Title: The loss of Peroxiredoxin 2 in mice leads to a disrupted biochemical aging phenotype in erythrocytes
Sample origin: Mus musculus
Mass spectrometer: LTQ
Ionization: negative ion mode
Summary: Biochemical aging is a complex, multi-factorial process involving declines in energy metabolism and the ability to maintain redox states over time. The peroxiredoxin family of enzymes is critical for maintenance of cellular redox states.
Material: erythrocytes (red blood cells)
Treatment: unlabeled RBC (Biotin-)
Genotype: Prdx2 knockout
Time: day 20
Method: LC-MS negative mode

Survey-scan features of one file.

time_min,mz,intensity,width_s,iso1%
7.10,245.1,2.1e3,14,-
7.10,236.5,1.3e3,3,-
7.10,379.9,1.1e3,8,-
7.10,337.1,9.8e2,2,-
7.10,285.6,1.5e3,3,-
7.10,328.9,1.4e3,23,-
7.10,272.7,1.4e3,4,-
7.10,236.2,1.0e3,12,-
7.11,247.2,1.3e3,4,-
7.11,273.1,1.2e3,14,-
7.12,212.2,3.3e3,16,-
7.13,298.4,1.1e3,5,-
7.13,363.4,1.4e3,8,-
7.13,314.5,1.2e3,7,-
7.14,363.1,1.4e3,13,-
7.15,350.0,1.3e3,3,-
7.16,258.3,1.6e3,5,-
7.16,315.1,1.3e3,7,-
7.17,266.1,1.1e3,8,-
7.19,244.5,1.8e3,4,-
7.22,407.0,1.3e3,5,-
7.23,288.2,1.0e3,9,-
7.24,315.6,1.4e3,4,-
7.25,274.5,2.2e3,3,-
7.35,120.3,4.2e3,22,-
7.37,245.0,1.4e3,3,-
7.39,104.3,1.3e4,2,-
7.39,102.2,1.1e4,2,-
7.39,146.1,5.6e3,2,-
7.39,232.1,3.0e3,2,-
7.39,274.1,1.5e3,6,-
7.40,249.2,1.7e3,5,-
7.40,272.2,9.8e2,4,-
7.41,378.4,9.8e2,11,-
7.42,379.5,1.3e3,2,-
7.43,111.3,2.7e3,2,-
7.43,268.6,1.5e3,7,-
7.43,315.9,1.4e3,2,-
7.45,332.6,1.0e3,8,-
7.45,275.9,1.0e3,3,-
